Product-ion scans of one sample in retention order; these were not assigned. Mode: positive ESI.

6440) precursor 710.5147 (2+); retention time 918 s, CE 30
[99.081 18]
[101.060 17]
[101.096 7]
[103.039 7]
[108.086 10]
[110.036 17]
[115.075 68]
[116.079 7]
[117.091 100]
[131.070 7]
[133.086 49]
[157.122 20]
[159.138 12]
[175.133 55]
[177.112 18]
[184.044 7]
[193.050 18]
[206.057 12]
[233.175 34]
[237.076 10]
[281.101 8]
[291.217 14]
[349.256 7]
[407.302 6]
[710.509 17]
[938.654 8]
[996.700 8]
[1054.738 9]

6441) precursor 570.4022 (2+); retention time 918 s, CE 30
[85.101 6]
[87.044 100]
[89.060 17]
[97.427 16]
[99.081 11]
[101.060 6]
[101.096 6]
[108.086 5]
[115.075 40]
[117.091 53]
[131.070 21]
[133.086 15]
[157.122 15]
[159.138 8]
[175.133 37]
[189.760 4]
[203.128 10]
[207.261 6]
[233.175 24]
[291.217 8]
[313.726 5]
[349.256 5]
[371.230 11]
[562.780 5]

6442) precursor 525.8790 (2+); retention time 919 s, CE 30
[81.071 5]
[81.585 3]
[85.102 7]
[87.044 100]
[88.047 4]
[89.060 15]
[97.065 4]
[97.422 14]
[97.429 7]
[99.080 7]
[101.096 5]
[115.075 21]
[117.091 27]
[133.086 10]
[139.502 3]
[155.572 3]
[157.122 8]
[175.133 12]
[186.099 4]
[233.174 9]
[235.096 4]
[295.245 4]
[327.201 6]
[376.402 4]
[491.042 4]
[508.584 4]
[558.909 4]
[1034.622 4]

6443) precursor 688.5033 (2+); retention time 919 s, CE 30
[97.065 11]
[99.080 11]
[101.060 20]
[101.096 11]
[110.036 11]
[115.075 62]
[117.091 100]
[119.085 19]
[133.086 41]
[157.122 12]
[159.138 6]
[175.133 56]
[177.112 8]
[193.050 12]
[206.057 8]
[233.175 31]
[239.150 7]
[291.216 9]
[297.192 7]
[349.257 7]
[355.265 50]
[373.272 12]
[407.301 6]
[836.596 5]
[894.632 8]
[952.675 8]
[1010.716 8]
[1068.750 6]

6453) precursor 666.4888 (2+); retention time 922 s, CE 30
[97.065 14]
[97.423 18]
[97.430 5]
[99.080 15]
[101.060 18]
[101.096 11]
[110.036 9]
[115.075 47]
[117.091 100]
[131.070 5]
[133.086 20]
[149.024 6]
[157.122 9]
[175.133 45]
[177.112 6]
[193.049 12]
[233.174 25]
[241.689 5]
[253.163 5]
[262.196 5]
[281.101 5]
[291.217 9]
[666.483 11]
[771.344 5]
[908.643 6]
[966.688 10]
[967.701 5]
[1082.753 6]

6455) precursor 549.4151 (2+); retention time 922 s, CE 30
[79.065 5]
[87.044 59]
[97.065 9]
[97.422 6]
[99.080 23]
[101.096 14]
[108.086 27]
[115.075 51]
[117.091 100]
[118.095 5]
[137.107 9]
[157.122 21]
[159.138 5]
[166.128 7]
[175.133 60]
[204.154 15]
[204.656 5]
[212.667 5]
[233.175 52]
[241.688 8]
[251.184 5]
[262.196 19]
[270.708 7]
[291.216 24]
[309.229 7]
[349.259 11]
[407.301 11]
[465.343 6]

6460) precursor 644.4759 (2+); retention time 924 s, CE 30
[89.060 19]
[97.065 5]
[97.424 17]
[97.430 4]
[99.080 15]
[101.060 12]
[101.096 7]
[115.075 52]
[117.091 100]
[133.086 20]
[137.106 5]
[157.123 12]
[175.133 56]
[177.113 5]
[191.128 10]
[233.175 45]
[241.689 5]
[262.195 5]
[270.709 6]
[291.217 10]
[349.259 9]
[407.302 6]
[636.460 7]
[806.582 7]
[884.387 5]
[922.661 10]
[923.690 5]
[980.704 10]

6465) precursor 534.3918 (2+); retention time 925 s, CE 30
[80.722 15]
[87.044 100]
[96.705 14]
[97.424 71]
[102.195 17]
[115.076 19]
[117.091 20]
[175.133 29]
[183.905 17]
[193.157 16]
[193.217 18]
[248.195 17]
[267.006 16]
[297.416 21]
[506.730 21]
[832.906 21]

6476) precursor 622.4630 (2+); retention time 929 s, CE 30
[87.044 30]
[87.194 6]
[89.060 17]
[97.064 8]
[97.423 22]
[99.080 22]
[101.060 10]
[101.096 11]
[108.086 10]
[115.075 47]
[117.091 100]
[133.086 7]
[145.085 5]
[157.122 14]
[175.133 56]
[180.754 5]
[204.153 9]
[233.175 33]
[234.180 5]
[241.686 6]
[262.194 6]
[270.082 6]
[291.217 12]
[407.299 12]
[613.948 8]
[622.460 7]
[771.531 7]
[994.706 6]

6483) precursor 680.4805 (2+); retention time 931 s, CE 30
[97.422 12]
[101.060 9]
[103.039 3]
[106.784 3]
[110.036 4]
[115.075 12]
[117.091 15]
[133.086 6]
[137.107 3]
[175.133 8]
[193.049 5]
[227.113 3]
[233.174 8]
[327.077 8]
[380.180 3]
[383.141 31]
[384.148 3]
[439.204 63]
[440.203 4]
[495.266 84]
[496.269 9]
[551.328 49]
[552.330 8]
[607.392 34]
[608.399 4]
[663.454 100]
[664.457 23]
[680.475 5]

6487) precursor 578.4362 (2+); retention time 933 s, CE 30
[87.044 29]
[97.065 11]
[97.426 20]
[99.080 17]
[101.059 7]
[101.096 8]
[108.086 9]
[115.075 78]
[116.079 11]
[117.091 100]
[118.094 6]
[132.379 5]
[157.123 10]
[175.133 46]
[178.493 4]
[188.663 4]
[204.153 7]
[233.175 29]
[251.184 8]
[262.196 6]
[291.216 10]
[318.423 5]
[442.054 6]
[561.916 7]
[790.591 6]

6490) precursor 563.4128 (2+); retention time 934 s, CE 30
[87.044 100]
[97.065 9]
[97.423 21]
[99.080 5]
[100.932 4]
[101.060 8]
[101.096 5]
[115.075 45]
[117.091 52]
[134.209 5]
[157.123 8]
[167.840 4]
[175.133 27]
[203.127 9]
[204.154 7]
[233.175 18]
[245.824 5]
[291.215 7]
[349.259 6]
[407.300 6]
[436.572 5]
[700.968 5]
[771.639 9]
[818.580 6]
[934.644 9]

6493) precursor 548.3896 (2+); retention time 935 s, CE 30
[79.837 2]
[87.044 100]
[88.047 3]
[93.564 2]
[97.065 3]
[97.423 11]
[97.644 3]
[98.502 2]
[99.080 4]
[101.096 5]
[109.101 2]
[115.075 11]
[117.091 10]
[137.769 2]
[145.086 4]
[150.576 2]
[157.122 5]
[175.133 8]
[182.428 2]
[203.127 8]
[233.175 5]
[264.269 9]
[264.970 2]
[284.707 3]
[395.262 3]
[396.750 2]
[545.152 3]
[548.387 6]

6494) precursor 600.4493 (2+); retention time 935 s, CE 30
[83.050 8]
[83.348 7]
[87.044 58]
[97.424 34]
[97.431 13]
[99.081 18]
[101.060 12]
[108.086 9]
[115.075 70]
[117.091 100]
[145.417 10]
[148.022 8]
[157.122 21]
[175.133 58]
[233.175 51]
[246.837 9]
[261.566 10]
[277.111 10]
[291.218 15]
[310.198 9]
[389.473 9]
[407.298 11]
[799.924 10]
[801.280 10]
[838.528 11]

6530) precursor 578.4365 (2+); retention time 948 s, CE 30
[87.044 73]
[97.420 10]
[97.427 18]
[99.080 18]
[101.096 14]
[108.086 31]
[115.075 46]
[117.091 100]
[137.107 8]
[157.122 24]
[159.138 6]
[166.128 9]
[175.133 73]
[204.154 24]
[233.175 63]
[234.176 6]
[241.686 11]
[262.195 17]
[291.217 33]
[291.716 7]
[349.259 16]
[350.258 7]
[367.269 7]
[383.982 6]
[407.301 12]
[523.375 6]
[541.389 6]
[569.922 7]

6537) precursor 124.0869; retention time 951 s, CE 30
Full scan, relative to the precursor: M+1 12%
[62.372 88]
[96.539 96]
[97.427 98]
[104.619 100]

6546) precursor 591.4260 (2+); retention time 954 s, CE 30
[87.044 95]
[97.065 14]
[97.424 30]
[99.081 11]
[101.096 6]
[113.032 8]
[115.034 7]
[115.075 100]
[116.771 6]
[117.091 40]
[133.085 8]
[157.122 16]
[175.133 24]
[210.467 7]
[233.174 10]
[296.113 6]
[299.535 6]
[361.529 7]
[495.701 7]
[524.722 7]
[591.425 19]
[667.209 8]
[771.708 9]
[771.835 8]
[1098.734 8]

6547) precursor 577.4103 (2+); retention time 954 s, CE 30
[87.044 100]
[97.423 38]
[115.075 20]
[117.091 26]
[122.255 8]
[157.122 9]
[161.449 8]
[162.902 8]
[174.828 8]
[175.132 19]
[488.170 11]
[577.411 13]
[771.627 14]
[771.762 10]

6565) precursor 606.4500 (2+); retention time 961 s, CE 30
[87.044 35]
[97.065 24]
[97.426 27]
[99.081 10]
[101.596 6]
[115.068 13]
[115.075 100]
[117.091 60]
[157.123 12]
[159.138 8]
[175.133 30]
[233.175 25]
[269.701 7]
[356.565 7]
[392.014 8]
[396.934 8]
[437.356 9]
[496.341 9]
[884.596 9]

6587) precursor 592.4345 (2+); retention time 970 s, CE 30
[87.044 100]
[97.426 36]
[115.075 23]
[117.091 35]
[175.133 20]
[233.175 10]
[256.778 12]
[267.393 9]
[374.971 9]
[524.637 10]
[615.246 10]
[833.587 11]
[945.426 10]

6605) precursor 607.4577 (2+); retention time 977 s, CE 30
[87.044 82]
[97.065 15]
[97.425 36]
[99.081 29]
[101.096 21]
[108.086 22]
[115.075 43]
[117.091 100]
[123.899 8]
[137.107 10]
[157.123 28]
[162.835 9]
[175.133 65]
[204.153 14]
[212.667 13]
[231.801 8]
[233.175 38]
[251.185 11]
[262.192 10]
[270.710 14]
[291.217 24]
[349.257 14]
[407.300 12]
[583.157 10]
[598.946 11]
[1144.949 10]

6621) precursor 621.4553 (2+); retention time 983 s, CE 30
[86.950 11]
[87.044 100]
[95.484 11]
[97.427 41]
[104.673 11]
[115.075 21]
[117.091 55]
[123.737 10]
[150.855 10]
[157.123 16]
[161.611 12]
[171.292 12]
[175.133 32]
[203.129 14]
[233.175 39]
[676.353 13]
[697.271 12]
[708.724 13]
[771.507 16]
[872.047 13]
[947.955 14]

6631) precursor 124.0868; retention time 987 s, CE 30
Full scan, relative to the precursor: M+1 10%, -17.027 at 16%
[50.942 70]
[76.792 66]
[95.325 65]
[97.425 100]
[121.938 68]

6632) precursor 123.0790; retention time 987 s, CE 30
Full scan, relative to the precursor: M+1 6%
[67.440 89]
[70.600 100]
[76.069 76]
[81.575 96]

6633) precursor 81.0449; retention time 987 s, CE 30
[64.633 83]
[68.133 88]
[70.669 100]

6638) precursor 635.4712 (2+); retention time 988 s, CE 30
[88.020 6]
[89.060 10]
[97.065 22]
[97.421 23]
[97.428 10]
[99.080 11]
[101.096 16]
[115.075 100]
[117.091 53]
[120.765 7]
[143.506 6]
[157.122 17]
[173.117 12]
[175.133 42]
[233.175 19]
[240.681 8]
[269.701 13]
[278.172 7]
[298.721 10]
[588.371 8]
[766.960 8]
[771.398 11]
[771.527 12]

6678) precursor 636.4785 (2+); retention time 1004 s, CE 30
[97.422 9]
[97.428 7]
[99.080 19]
[101.096 14]
[108.086 17]
[115.075 43]
[117.091 100]
[157.122 27]
[175.133 72]
[204.153 17]
[212.667 12]
[233.175 56]
[241.689 18]
[262.195 23]
[270.709 9]
[291.218 28]
[299.731 7]
[309.227 6]
[328.751 7]
[349.260 17]
[357.772 7]
[367.270 7]
[407.299 16]
[425.312 7]
[523.386 7]
[627.966 11]
[628.466 7]
[964.715 7]

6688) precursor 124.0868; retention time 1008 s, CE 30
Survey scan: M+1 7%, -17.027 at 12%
[80.116 71]
[84.574 74]
[114.718 100]

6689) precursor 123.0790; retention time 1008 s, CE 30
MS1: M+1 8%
[66.819 81]
[70.598 100]
[113.107 83]
[113.297 90]
[116.386 88]

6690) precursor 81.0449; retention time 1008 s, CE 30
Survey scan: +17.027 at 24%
[54.034 100]
[56.152 51]
[57.649 50]
[58.431 52]
[66.800 55]
[68.996 48]

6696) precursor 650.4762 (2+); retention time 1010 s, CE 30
[97.426 44]
[99.081 20]
[101.096 19]
[115.075 56]
[117.091 100]
[157.123 32]
[159.138 9]
[175.133 77]
[182.763 9]
[233.175 50]
[251.186 9]
[255.688 8]
[284.707 9]
[291.217 10]
[349.260 10]
[531.680 9]
[650.471 16]
[1264.455 11]
[1294.882 10]

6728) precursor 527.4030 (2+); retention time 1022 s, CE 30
[73.029 20]
[80.055 12]
[85.043 5]
[85.102 18]
[87.044 8]
[89.060 100]
[97.422 21]
[117.091 10]
[131.071 7]
[133.086 53]
[151.883 6]
[177.113 24]
[203.149 6]
[221.137 10]
[243.154 8]
[265.426 7]
[284.168 7]
[288.815 6]
[384.236 14]
[493.321 7]
[510.374 8]
[518.885 17]
[519.393 15]
[531.346 8]
[670.866 7]
[771.792 8]

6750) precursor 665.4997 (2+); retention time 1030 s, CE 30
[97.065 9]
[99.081 22]
[101.060 6]
[101.096 14]
[108.086 11]
[115.075 52]
[117.091 100]
[133.086 10]
[157.123 27]
[159.138 6]
[175.133 67]
[176.135 6]
[204.155 10]
[233.175 41]
[241.688 11]
[257.907 6]
[262.196 12]
[270.708 9]
[291.216 19]
[349.258 6]
[367.269 5]
[386.791 7]
[407.299 12]
[465.341 11]
[523.380 6]
[656.990 10]
[860.512 6]
[1030.932 6]

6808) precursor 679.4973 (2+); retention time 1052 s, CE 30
[99.081 26]
[101.096 16]
[108.086 12]
[115.076 66]
[117.091 100]
[133.086 12]
[157.123 29]
[159.138 12]
[175.133 69]
[176.138 9]
[193.049 8]
[203.128 11]
[221.138 8]
[233.175 49]
[241.689 8]
[255.686 10]
[279.180 7]
[284.708 11]
[291.217 23]
[313.728 8]
[337.221 8]
[349.260 12]
[395.263 8]
[407.299 10]
[468.319 7]
[584.395 8]
[670.980 11]
[679.497 12]

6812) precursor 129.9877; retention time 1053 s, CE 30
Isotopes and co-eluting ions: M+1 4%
[54.609 84]
[57.123 75]
[118.902 100]

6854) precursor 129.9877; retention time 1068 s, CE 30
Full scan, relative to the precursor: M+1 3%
[71.016 100]
[75.971 79]
[112.792 78]

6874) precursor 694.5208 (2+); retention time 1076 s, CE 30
[97.065 8]
[97.422 22]
[97.429 11]
[99.080 19]
[101.096 13]
[108.086 10]
[115.075 31]
[117.091 100]
[133.085 9]
[157.122 18]
[175.133 63]
[204.154 13]
[206.057 10]
[212.667 11]
[233.175 40]
[241.688 13]
[242.190 6]
[262.195 20]
[270.708 12]
[291.218 21]
[299.729 7]
[309.231 8]
[328.751 9]
[349.257 13]
[357.770 12]
[407.298 11]
[686.005 10]
[771.219 7]

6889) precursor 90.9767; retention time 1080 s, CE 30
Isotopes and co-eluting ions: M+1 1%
[50.615 52]
[54.373 49]
[60.279 60]
[69.027 53]
[69.988 100]

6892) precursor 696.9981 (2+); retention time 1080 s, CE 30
[99.080 16]
[101.096 15]
[110.036 23]
[115.075 40]
[117.091 100]
[133.086 24]
[157.122 17]
[175.133 44]
[186.124 32]
[206.058 13]
[215.146 38]
[233.175 36]
[244.165 43]
[273.187 42]
[291.217 17]
[302.209 24]
[313.201 15]
[389.250 44]
[447.294 44]
[505.333 28]
[563.379 27]
[621.420 21]
[679.465 28]
[696.999 26]
[737.505 24]
[795.539 15]
[853.588 19]
[1085.745 18]

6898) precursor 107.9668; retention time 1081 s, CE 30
[51.736 78]
[52.539 82]
[60.269 76]
[84.303 100]

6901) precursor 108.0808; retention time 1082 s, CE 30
[50.309 94]
[52.293 84]
[57.259 100]
[66.156 89]
[88.843 87]

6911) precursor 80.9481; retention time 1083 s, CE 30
[54.035 3]
[80.948 100]

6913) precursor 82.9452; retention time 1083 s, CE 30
[55.055 34]
[56.050 18]
[60.911 5]
[66.949 5]
[82.945 100]

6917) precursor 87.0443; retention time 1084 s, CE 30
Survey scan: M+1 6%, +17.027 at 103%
[56.050 9]
[60.081 11]
[70.066 20]
[87.044 100]

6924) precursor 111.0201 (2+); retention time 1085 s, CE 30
[56.031 34]
[69.016 44]
[69.117 100]
[89.802 43]
[97.059 36]
[97.423 48]

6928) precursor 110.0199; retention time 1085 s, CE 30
[97.425 100]

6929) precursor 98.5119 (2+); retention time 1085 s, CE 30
[55.935 6]
[56.943 27]
[57.935 100]
[58.063 2]
[65.072 2]
[66.097 2]
[69.117 3]
[69.120 2]
[72.938 40]
[79.054 2]
[81.070 8]
[85.967 2]
[87.004 11]
[88.004 7]
[90.948 14]
[97.009 5]
[98.512 4]
[105.894 2]
[106.243 2]
[108.958 2]
[113.964 13]
[115.964 6]
[116.972 21]
[131.974 5]
[133.974 3]
[137.977 2]
[139.988 3]
[187.550 2]

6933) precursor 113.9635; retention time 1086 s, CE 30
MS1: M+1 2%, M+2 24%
[50.775 67]
[70.292 100]
[70.295 80]

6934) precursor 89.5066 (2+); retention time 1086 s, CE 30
[55.935 5]
[57.935 4]
[71.941 5]
[72.081 3]
[72.938 27]
[74.998 9]
[75.496 4]
[77.999 7]
[84.003 3]
[86.506 8]
[87.004 76]
[87.506 4]
[88.004 10]
[89.507 3]
[96.009 11]
[97.010 9]
[98.512 22]
[99.512 4]
[108.958 13]
[110.020 3]
[112.967 7]
[113.964 100]
[115.964 19]
[116.972 8]
[130.977 3]
[131.974 58]
[133.975 7]
[154.990 16]

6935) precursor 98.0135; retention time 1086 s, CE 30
[55.935 17]
[56.943 53]
[57.935 100]
[72.938 86]
[81.070 13]
[87.004 29]
[90.948 20]
[96.010 6]

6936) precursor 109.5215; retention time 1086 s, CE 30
[50.077 65]
[61.045 69]
[69.980 100]
[82.982 74]

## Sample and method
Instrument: Thermo Scientific Q Exactive Plus
